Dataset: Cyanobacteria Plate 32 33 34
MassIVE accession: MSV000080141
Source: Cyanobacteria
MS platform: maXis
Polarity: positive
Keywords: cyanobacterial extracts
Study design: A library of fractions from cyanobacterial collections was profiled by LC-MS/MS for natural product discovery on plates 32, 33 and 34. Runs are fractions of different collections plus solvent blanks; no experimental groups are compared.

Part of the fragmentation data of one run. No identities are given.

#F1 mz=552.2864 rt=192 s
{"mz": [355.1448, 345.1837, 291.1475, 198.1500, 357.1413, 346.1907, 549.3587, 170.1523, 552.2822, 293.1420, 550.3588, 356.1452, 153.1002, 154.0859, 488.2868, 152.1053, 358.1505, 319.1374], "height": [100, 53, 35, 31, 30, 21, 18, 18, 16, 14, 11, 10, 9, 9, 8, 8, 8, 7]}

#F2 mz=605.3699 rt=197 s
{"mz": [241.1924, 100.1131, 242.1947, 101.1157, 605.3695, 402.2755, 560.3074, 168.1396, 243.1985, 365.1878], "height": [100, 97, 15, 9, 5, 2, 2, 2, 1, 1]}

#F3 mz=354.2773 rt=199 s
{"mz": [188.0527, 100.1120, 189.0551, 354.2726, 227.1741, 190.0477, 173.0291, 154.0684, 187.0417, 155.0717, 212.2005, 186.0390, 159.1158, 105.0730, 205.0820], "height": [100, 17, 13, 11, 9, 7, 6, 5, 5, 5, 4, 4, 4, 3, 3]}

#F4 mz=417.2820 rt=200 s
{"mz": [417.2820, 205.1593, 344.1568, 402.2588, 145.1014, 344.6578, 359.2373, 415.2634, 206.1591, 134.1021], "height": [100, 28, 10, 6, 5, 5, 4, 4, 3, 2]}

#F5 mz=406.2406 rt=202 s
{"mz": [406.2405, 350.2142, 351.2166, 362.2458, 155.0728, 306.2276, 142.0684, 344.1549, 174.1384, 134.0977, 363.2615, 390.2148, 135.1141, 198.1315, 232.1183, 276.2325, 404.1432, 165.0883], "height": [100, 23, 7, 6, 4, 4, 4, 4, 4, 3, 3, 3, 3, 3, 3, 3, 2, 2]}

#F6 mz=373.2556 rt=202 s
{"mz": [373.2547, 170.1170, 138.0913, 185.1644, 213.1586, 110.0963, 186.1495, 188.0513, 154.1199, 140.1091, 359.2503, 171.1219, 188.1269, 358.2339, 156.1006, 284.7164, 356.2757, 371.2413], "height": [100, 71, 26, 21, 19, 16, 15, 13, 9, 9, 9, 9, 8, 8, 6, 6, 6, 6]}

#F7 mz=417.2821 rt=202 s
{"mz": [417.2836, 344.1559, 149.0983, 205.1602, 151.1111], "height": [100, 12, 10, 10, 4]}

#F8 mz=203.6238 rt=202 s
{"mz": [142.0692, 165.0866, 128.0518, 147.1206, 115.0550, 153.0572, 119.0884], "height": [100, 36, 35, 22, 20, 14, 14]}

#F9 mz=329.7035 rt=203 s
{"mz": [188.0528, 214.1442, 205.0791, 196.1336, 327.2270, 132.1015, 186.1484, 100.1125, 329.7032, 168.1385, 210.1488, 189.0558, 326.2408, 206.0823, 323.2281, 150.1210, 228.1691, 114.0912], "height": [100, 57, 49, 41, 40, 26, 25, 22, 20, 20, 19, 15, 13, 13, 8, 8, 7, 7]}

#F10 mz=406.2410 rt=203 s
{"mz": [406.2399, 350.2143, 306.2281, 319.1148, 131.0852, 141.0732, 109.0999, 390.2002, 208.0759, 149.1016, 164.1424, 351.2162, 362.2443, 128.0612, 188.0534, 137.0959, 232.1183, 276.2051], "height": [100, 19, 12, 9, 9, 9, 9, 9, 8, 7, 7, 7, 6, 6, 6, 6, 6, 5]}

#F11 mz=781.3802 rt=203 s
{"mz": [781.3795, 605.2927, 717.3811, 606.2964, 718.3901, 535.2866, 719.3942, 520.2744, 607.3942, 536.3979, 138.0930, 536.2921, 607.2969, 559.3232, 777.5085, 608.4130, 205.0865, 188.0535], "height": [100, 88, 51, 25, 18, 17, 11, 8, 7, 6, 6, 5, 5, 5, 4, 4, 4, 4]}

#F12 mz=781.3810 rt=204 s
{"mz": [781.3822, 605.2945, 717.3828, 606.2949, 535.2893, 718.3834, 719.3834, 777.5250, 607.2960, 536.2936, 779.5212, 607.4073, 520.2872, 605.3875, 262.1387, 323.1320, 443.2463, 409.2051], "height": [100, 91, 47, 29, 23, 22, 10, 10, 9, 7, 6, 6, 5, 5, 4, 4, 4, 4]}

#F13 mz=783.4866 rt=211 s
{"mz": [783.4860, 464.3046, 780.5212, 781.3772, 779.5227, 717.3842, 606.3033, 607.4016, 781.5370, 605.2985, 718.3793, 607.3029, 756.4470, 439.1719, 460.2427, 465.3231, 535.2850, 768.4371], "height": [100, 16, 15, 13, 12, 12, 8, 7, 7, 7, 6, 6, 6, 5, 5, 5, 5, 5]}

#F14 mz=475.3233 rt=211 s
{"mz": [475.3239, 473.3137, 150.0917, 371.2301, 258.2069, 171.0959, 215.1196, 173.1297, 128.0721, 156.0944, 100.1146, 142.1184], "height": [100, 16, 15, 10, 10, 8, 8, 8, 7, 7, 5, 5]}

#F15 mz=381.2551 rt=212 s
{"mz": [170.1176, 138.0910, 213.1592, 365.2438, 185.1655, 186.1498, 171.1212, 365.7462, 134.0947, 284.2077, 381.2545, 154.1234, 139.0943, 135.0795, 215.1437, 194.1204, 366.2758, 214.1648], "height": [100, 47, 26, 25, 17, 12, 11, 10, 9, 8, 6, 6, 5, 5, 4, 4, 4, 4]}

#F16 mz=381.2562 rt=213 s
{"mz": [170.1177, 138.0915, 213.1596, 365.2427, 185.1651, 284.2108, 171.1222, 186.1503, 365.7455, 284.7130, 139.0945, 135.0828, 154.1249, 332.1863, 253.1887, 177.0898, 134.0965, 379.2192], "height": [100, 51, 28, 20, 17, 12, 11, 9, 7, 7, 7, 6, 6, 6, 6, 6, 5, 4]}

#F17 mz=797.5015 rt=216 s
{"mz": [797.5012, 767.4760, 769.4586, 559.3345, 188.0505], "height": [100, 12, 7, 6, 5]}

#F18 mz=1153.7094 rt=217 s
{"mz": [194.1177, 775.4846, 566.3779, 453.2937, 776.4885, 567.3809, 584.3890, 168.1017, 1153.7085, 274.1441, 777.4835, 195.1207, 454.2973, 585.3975, 985.6097, 986.6324, 258.1700, 757.4824], "height": [100, 92, 84, 41, 37, 33, 23, 21, 17, 15, 13, 12, 12, 11, 10, 9, 9, 8]}

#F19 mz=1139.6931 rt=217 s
{"mz": [194.1175, 761.4683, 552.3658, 439.2782, 1139.6938, 743.4604, 762.4698, 168.1027, 971.5969, 195.1189, 570.3725, 972.6088, 553.3660, 717.4385, 274.1436, 196.1269, 744.4619, 212.1289], "height": [100, 51, 40, 35, 34, 21, 20, 17, 16, 16, 14, 14, 13, 13, 11, 11, 10, 9]}

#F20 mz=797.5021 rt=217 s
{"mz": [797.4998, 188.0543, 571.3258, 559.3241, 794.5559, 496.2569, 205.0811], "height": [100, 14, 7, 7, 6, 5, 5]}

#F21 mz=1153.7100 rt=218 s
{"mz": [566.3794, 775.4851, 194.1174, 776.4862, 453.2972, 168.1022, 274.1437, 567.3827, 584.3906, 1153.7152, 777.4920, 985.6221, 195.1197, 986.6238, 568.3810, 757.4739, 258.1682, 454.2986], "height": [100, 79, 75, 34, 32, 21, 20, 19, 18, 14, 13, 13, 10, 10, 9, 9, 7, 7]}

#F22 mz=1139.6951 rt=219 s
{"mz": [194.1178, 552.3604, 761.4668, 553.3629, 762.4683, 743.4572, 439.2810, 168.1034, 1139.6964, 274.1417, 195.1205, 971.6065, 744.4567, 212.1288, 570.3721, 220.0940, 763.4730, 440.2844], "height": [100, 38, 37, 18, 17, 15, 15, 14, 14, 13, 13, 11, 11, 10, 10, 6, 6, 5]}

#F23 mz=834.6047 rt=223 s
{"mz": [142.0856, 594.4573, 481.3734, 354.2759, 595.4592, 227.1740, 114.0914, 834.5983, 224.1632, 269.1841, 482.3727, 210.1500, 355.2802, 396.2787, 143.0909, 368.2864, 270.1922, 115.0907], "height": [100, 72, 50, 36, 34, 32, 29, 26, 20, 18, 17, 16, 12, 12, 11, 11, 9, 8]}

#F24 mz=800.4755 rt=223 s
{"mz": [800.4758, 478.3199, 797.5054, 798.5052, 770.4575, 205.0809, 782.4658, 491.2116, 496.2542, 188.0517, 479.3228], "height": [100, 35, 13, 7, 7, 7, 6, 5, 5, 4, 4]}

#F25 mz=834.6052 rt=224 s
{"mz": [142.0857, 594.4572, 481.3730, 269.1849, 114.0921, 354.2742, 227.1742, 210.1475, 595.4625, 482.3767, 834.6077, 224.1653, 270.1883, 355.2799, 156.1000, 621.3721, 143.0899, 283.1978], "height": [100, 46, 31, 24, 22, 21, 19, 17, 16, 11, 11, 10, 10, 9, 7, 6, 6, 5]}

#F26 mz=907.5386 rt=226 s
{"mz": [907.5350, 539.3583, 391.1719, 886.5557, 540.3592], "height": [100, 13, 12, 6, 5]}

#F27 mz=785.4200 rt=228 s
{"mz": [785.4206, 783.4878, 758.4319, 437.2024, 186.1515, 486.2794, 310.2191], "height": [100, 7, 4, 3, 3, 3, 2]}

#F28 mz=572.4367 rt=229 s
{"mz": [164.1091, 194.1140, 121.0655, 486.3054, 381.7385, 572.4354, 552.3223, 486.7968, 169.1002, 145.1263, 220.1436, 270.9871, 439.2789, 285.6862, 227.1516, 189.1501, 194.1467, 555.4206], "height": [100, 95, 66, 61, 60, 58, 54, 53, 52, 43, 40, 39, 34, 31, 30, 26, 26, 26]}

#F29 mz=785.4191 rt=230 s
{"mz": [785.4173, 437.1890, 783.4841, 445.2375, 437.2234, 438.1956, 466.2779, 486.2899], "height": [100, 17, 15, 5, 5, 5, 5, 4]}

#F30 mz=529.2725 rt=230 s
{"mz": [285.2411, 529.2757, 303.2526, 211.2040, 286.2461, 100.1116, 327.2272, 304.2594, 287.2417, 145.1193, 289.2761, 190.9987, 437.2226, 328.2223, 488.3026, 514.3732, 229.2177, 212.2094], "height": [100, 77, 35, 31, 24, 14, 12, 10, 9, 7, 7, 6, 6, 6, 6, 6, 6, 6]}

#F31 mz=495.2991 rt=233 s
{"mz": [495.2984, 285.1368, 235.1002, 303.1494, 271.1217, 253.1098, 267.1271, 286.1403, 304.1481, 254.1158, 463.2700, 272.1273, 493.3410, 223.1010, 268.1226, 227.1303, 119.0174, 183.0716], "height": [100, 73, 40, 37, 28, 28, 16, 12, 11, 9, 6, 6, 5, 5, 5, 4, 4, 4]}

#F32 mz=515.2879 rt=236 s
{"mz": [289.2735, 290.2763, 191.0021, 127.1477, 271.2611, 127.0390, 353.2620, 291.2780, 255.1316, 110.0351, 227.2353, 261.2248, 321.3004], "height": [100, 24, 10, 8, 6, 6, 6, 6, 5, 5, 3, 3, 3]}

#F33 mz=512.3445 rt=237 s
{"mz": [289.2734, 168.1015, 512.3433, 290.2744, 241.1303, 259.2054, 145.1266, 271.2633, 448.7968, 319.2713, 191.0033, 242.1177, 259.1369, 127.0867, 139.1113, 184.1328, 260.2038], "height": [100, 28, 16, 10, 6, 6, 5, 5, 5, 4, 4, 4, 3, 3, 3, 3, 3]}

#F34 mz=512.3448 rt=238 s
{"mz": [289.2726, 168.1007, 512.3424, 259.2018, 100.1125, 241.1291, 241.1907, 240.1689, 259.1396, 169.1069, 99.0464, 449.2996, 340.2605, 426.2979, 133.1026, 139.1120, 186.1120, 185.1652], "height": [100, 53, 44, 33, 24, 18, 13, 12, 11, 10, 10, 10, 9, 9, 9, 9, 9, 8]}

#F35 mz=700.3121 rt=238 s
{"mz": [700.3131, 541.2230, 468.2489, 542.2211, 697.4039, 573.3259, 184.1444, 441.2262], "height": [100, 34, 11, 7, 7, 6, 6, 5]}

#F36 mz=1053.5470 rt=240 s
{"mz": [1053.5463, 1021.5195, 1051.5233, 142.0880, 1022.5234, 311.2632, 170.0793, 1033.5531, 1024.5193], "height": [100, 8, 7, 7, 6, 4, 4, 4, 3]}

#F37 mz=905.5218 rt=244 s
{"mz": [905.5220, 391.1694, 537.3367, 538.3392, 392.1697, 691.3582, 621.2723, 759.4503], "height": [100, 17, 15, 8, 6, 5, 3, 3]}

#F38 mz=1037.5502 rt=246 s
{"mz": [1037.5503, 1006.5438, 1005.5211, 142.0843, 327.1953], "height": [100, 7, 6, 5, 4]}

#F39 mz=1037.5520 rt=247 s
{"mz": [1037.5524, 1006.5275, 714.3308, 1005.5260, 715.3217, 1007.5258, 1035.5939], "height": [100, 8, 7, 7, 3, 3, 3]}

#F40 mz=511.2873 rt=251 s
{"mz": [511.2856, 168.1003, 175.0849, 451.2611, 156.0678, 429.7431, 255.1286, 189.1285, 508.3042, 175.1129, 251.1306, 203.0858, 259.2025], "height": [100, 12, 10, 7, 7, 6, 5, 5, 5, 4, 4, 3, 3]}

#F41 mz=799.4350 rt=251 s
{"mz": [799.4349, 771.4380, 511.2983], "height": [100, 4, 4]}

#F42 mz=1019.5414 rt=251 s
{"mz": [1019.5430, 168.1015, 511.2843, 251.1400, 355.1806, 269.1461, 998.5573, 368.2187, 987.5230, 1016.5744, 848.5058, 564.3428, 830.4739, 142.0845, 197.1268, 327.2522], "height": [100, 17, 14, 9, 9, 8, 8, 8, 7, 7, 6, 5, 5, 5, 5, 5]}

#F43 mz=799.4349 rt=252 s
{"mz": [799.4349, 438.2469, 513.3007, 286.1997, 772.4424], "height": [100, 3, 2, 2, 2]}

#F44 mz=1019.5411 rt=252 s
{"mz": [1019.5421, 511.2876, 987.5074, 527.2527, 988.5178, 1017.5696, 142.0855, 989.5053, 530.2604, 451.2498, 535.2939, 564.3365, 169.1370, 300.1886], "height": [100, 16, 14, 7, 6, 6, 6, 6, 5, 4, 4, 4, 4, 3]}

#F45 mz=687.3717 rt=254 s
{"mz": [687.3723, 368.2542, 523.2801, 327.1931, 142.0861, 481.3375, 488.2764, 302.1304, 605.3347, 667.3858, 609.4695, 262.1443, 482.3434, 425.2281, 234.1439, 181.1099, 467.3605, 464.2219], "height": [100, 5, 5, 5, 5, 4, 4, 3, 3, 3, 3, 3, 3, 2, 2, 2, 2, 2]}

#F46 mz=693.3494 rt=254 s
{"mz": [327.1916, 488.2743, 142.0865, 242.1392, 328.1944, 114.0913, 216.1000, 143.0884, 489.2749, 168.1007, 243.1377, 690.3807, 490.2867, 689.3726, 329.1975, 693.3577, 222.1849, 328.2482], "height": [100, 45, 41, 36, 23, 20, 20, 14, 12, 12, 9, 8, 7, 7, 5, 5, 4, 3]}

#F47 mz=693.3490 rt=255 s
{"mz": [327.1917, 488.2755, 142.0873, 114.0903, 242.1386, 489.2773, 328.1962, 216.1047, 143.0896, 250.1805, 490.2867, 115.0934, 363.2629, 168.1033, 604.4543, 167.0560, 243.1439, 693.3500], "height": [100, 79, 61, 39, 31, 30, 23, 22, 15, 9, 8, 8, 8, 8, 6, 6, 5, 5]}

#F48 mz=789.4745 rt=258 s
{"mz": [789.4745, 537.3395, 538.3427, 575.3233, 505.2379, 758.4506, 576.3385, 323.1843, 324.1901, 786.4252, 407.2787, 757.4310, 254.1100, 475.2448, 539.3373, 253.1137, 543.2905, 377.2722], "height": [100, 44, 17, 6, 4, 4, 3, 3, 3, 3, 3, 2, 2, 2, 2, 2, 2, 2]}

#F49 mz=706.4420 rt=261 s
{"mz": [706.4417, 619.4054, 662.4521, 421.2485, 663.4656, 395.2371, 500.2928, 444.2658, 473.2033], "height": [100, 11, 11, 7, 5, 5, 5, 4, 4]}

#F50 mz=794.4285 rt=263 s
{"mz": [794.4310, 625.3565, 776.4116, 535.2505, 790.4802, 667.3652, 668.3719, 494.2710, 517.2327, 626.3765, 408.1898, 669.3608, 621.3277], "height": [100, 22, 14, 13, 11, 10, 8, 7, 7, 6, 6, 6, 6]}

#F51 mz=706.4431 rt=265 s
{"mz": [706.4427, 419.2334, 662.4528, 619.4125, 350.2107, 663.4518, 333.2506, 506.2653, 620.4134, 444.2644, 343.6990, 464.2498, 428.2845, 420.2393, 462.2758, 679.4511, 395.2387, 344.1977], "height": [100, 8, 7, 7, 4, 4, 3, 3, 3, 2, 2, 2, 2, 2, 1, 1, 1, 1]}

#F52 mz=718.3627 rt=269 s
{"mz": [186.1123, 514.2899, 718.3637, 168.1021, 715.3367, 187.1176, 515.2923, 714.3237, 353.2065, 487.2858, 484.7863, 716.3326, 140.1077, 325.2131, 268.1526, 389.1529, 169.1041, 188.1163], "height": [100, 41, 31, 26, 22, 20, 12, 9, 8, 7, 7, 6, 6, 5, 4, 4, 4, 4]}

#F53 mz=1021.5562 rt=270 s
{"mz": [1021.5551, 1019.5385, 990.5157, 989.5244, 487.2786, 287.1538, 170.0807, 483.2776, 368.2128], "height": [100, 16, 10, 9, 6, 5, 4, 4, 4]}

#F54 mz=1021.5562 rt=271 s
{"mz": [1021.5580, 989.5245, 990.5320, 1019.5434, 168.1018, 832.4855, 833.4847, 142.0861, 834.4899, 1000.5692, 991.5259, 114.0939, 451.2508, 170.0782, 368.2199, 197.1270, 482.3036, 318.1913], "height": [100, 7, 5, 5, 4, 4, 3, 3, 3, 3, 3, 3, 3, 3, 2, 2, 2, 2]}

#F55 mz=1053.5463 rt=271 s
{"mz": [1053.5458, 1035.5337, 748.4142, 291.1677, 1036.5341, 1051.5603, 607.3260, 904.4997, 365.2055, 620.3476, 168.1024, 319.1610, 894.4505, 447.2835, 1031.5477, 294.1879, 593.3145, 350.1744], "height": [100, 12, 12, 11, 10, 10, 9, 9, 8, 8, 8, 8, 8, 8, 7, 7, 7, 6]}

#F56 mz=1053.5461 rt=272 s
{"mz": [1053.5515, 831.4864, 748.4042, 1037.5437, 592.3104, 561.3242, 1036.5482, 922.4641, 963.5264, 279.1681, 535.3210, 707.3638, 832.4793, 462.2556, 847.4881, 487.2866, 293.1824, 1051.5549], "height": [100, 22, 16, 13, 12, 11, 11, 10, 10, 9, 9, 8, 8, 8, 7, 7, 7, 7]}

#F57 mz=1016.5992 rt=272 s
{"mz": [168.1021, 142.0874, 999.5750, 832.4852, 296.1959, 368.2168, 318.1831, 833.4836, 564.3394, 170.0826, 369.2180, 229.1543, 197.1281, 481.2990, 1016.5936, 565.3352, 830.4966, 169.1328], "height": [100, 96, 73, 63, 61, 57, 49, 49, 47, 40, 37, 35, 33, 32, 29, 26, 24, 22]}

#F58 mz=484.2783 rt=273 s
{"mz": [303.2521, 285.2396, 211.2044, 304.2582, 286.2441, 484.2837], "height": [100, 55, 30, 19, 18, 9]}

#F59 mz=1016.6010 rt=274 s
{"mz": [142.0854, 168.1010, 368.2170, 832.4818, 170.0804, 169.1307, 229.1562, 318.1781, 833.4866, 451.2529, 1000.5786, 999.5668, 481.3106, 989.5398, 296.1960, 564.3383, 255.1361, 251.1379], "height": [100, 68, 53, 51, 44, 40, 40, 36, 32, 31, 30, 27, 26, 26, 25, 25, 23, 23]}

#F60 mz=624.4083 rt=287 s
{"mz": [622.0273, 540.0027, 624.4121, 415.9721, 475.9905, 413.9720, 477.9833, 393.9666, 455.9877, 267.9428, 331.9518, 558.0150, 246.9156, 351.9581, 290.9306, 245.9342, 435.9889, 248.9748], "height": [100, 13, 12, 7, 7, 6, 6, 6, 6, 5, 4, 4, 3, 3, 3, 3, 3, 3]}

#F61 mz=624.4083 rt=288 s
{"mz": [622.0280, 624.4050, 540.0021, 477.9905, 455.9883, 331.9561, 475.9907, 329.9539, 558.0109, 393.9690, 290.9313, 413.9755, 245.9322, 287.9482, 540.9965, 337.1059, 493.9990, 269.9358], "height": [100, 23, 10, 8, 8, 7, 7, 5, 5, 5, 4, 4, 4, 4, 4, 4, 4, 4]}

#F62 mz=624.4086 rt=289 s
{"mz": [622.0285, 624.4095, 540.0056, 477.9893, 393.9726, 413.9767, 475.9925, 558.0167, 349.9612, 455.9853, 329.9554, 373.9573, 478.9823, 247.9355, 394.9701, 333.9505, 274.9314, 415.9743], "height": [100, 32, 15, 13, 11, 10, 7, 7, 7, 6, 6, 5, 5, 5, 5, 5, 5, 4]}

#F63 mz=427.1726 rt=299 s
{"mz": [427.1730, 201.0904, 355.1484, 158.0727, 131.0534, 186.0682, 425.2454, 211.1124], "height": [100, 14, 7, 6, 3, 3, 2, 2]}

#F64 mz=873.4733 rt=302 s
{"mz": [873.4726, 852.5065, 801.4046], "height": [100, 4, 3]}

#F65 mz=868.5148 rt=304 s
{"mz": [851.4899, 852.4932, 168.1021, 134.0947, 239.1373, 142.0868, 244.1343, 240.1441, 801.4202, 853.4852, 854.4901], "height": [100, 98, 81, 69, 54, 51, 40, 36, 33, 29, 26]}

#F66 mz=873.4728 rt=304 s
{"mz": [873.4723, 654.3599, 869.5292, 801.4186, 853.4868, 168.1017, 239.1392, 852.4892, 871.4847, 514.2499, 599.3044, 852.4180, 870.5310, 513.3159, 845.4843], "height": [100, 3, 2, 2, 2, 2, 2, 2, 2, 2, 1, 1, 1, 1, 1]}

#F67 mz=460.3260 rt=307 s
{"mz": [460.3251, 204.0858, 442.3176, 186.0722, 236.1524, 168.0648, 205.0919, 189.1622, 350.2951, 184.0574, 311.1947, 114.0574], "height": [100, 54, 22, 17, 11, 10, 9, 9, 8, 7, 6, 5]}

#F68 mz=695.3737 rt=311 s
{"mz": [425.1539, 239.0653, 353.1340, 426.1566, 354.1384, 368.2531, 240.0685, 481.3337, 142.0860, 427.1663, 403.1713, 114.0917, 100.1121, 177.0929, 241.0729, 355.1429, 488.2792, 443.2359], "height": [100, 54, 49, 24, 16, 13, 8, 8, 6, 6, 4, 2, 2, 2, 2, 1, 1, 1]}

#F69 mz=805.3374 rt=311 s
{"mz": [425.1549, 353.1338, 239.0657, 426.1575, 805.3361, 354.1341, 240.0695, 427.1588, 403.1740, 347.1508, 355.1389, 533.2192, 425.2432, 428.1875, 371.1698], "height": [100, 74, 49, 29, 19, 11, 7, 5, 3, 2, 1, 1, 1, 1, 1]}

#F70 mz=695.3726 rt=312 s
{"mz": [425.1548, 353.1333, 239.0657, 426.1566, 240.0675, 354.1343, 368.2568, 481.3373, 427.1655, 425.2029, 428.1667, 142.0847, 443.1687, 177.0921, 241.0712, 100.1127, 693.3405, 327.1899], "height": [100, 56, 45, 20, 13, 10, 8, 8, 6, 4, 2, 2, 2, 2, 2, 2, 1, 1]}

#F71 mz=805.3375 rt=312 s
{"mz": [425.1544, 353.1334, 239.0658, 426.1573, 805.3350, 354.1360, 240.0689, 427.1660, 355.1370, 425.2549, 403.1699, 177.0913], "height": [100, 89, 38, 26, 23, 14, 6, 3, 2, 2, 2, 2]}

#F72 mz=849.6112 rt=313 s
{"mz": [579.3925, 327.1838, 580.3964, 309.1749, 345.1956, 581.4018, 328.1880, 341.2427, 291.1619, 310.1772, 189.0459, 346.2003, 153.0231, 171.0330, 329.1897, 345.1280, 200.1661, 579.2795], "height": [100, 44, 40, 23, 18, 12, 9, 8, 5, 4, 4, 4, 3, 3, 3, 3, 3, 3]}

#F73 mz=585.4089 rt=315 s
{"mz": [315.1894, 316.1934, 293.2017, 239.2339, 317.2071, 344.1977], "height": [100, 26, 8, 6, 5, 5]}

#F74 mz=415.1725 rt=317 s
{"mz": [415.1726, 161.0959, 337.2294, 203.1023, 162.0986, 243.0958, 155.0859], "height": [100, 13, 11, 10, 7, 7, 4]}
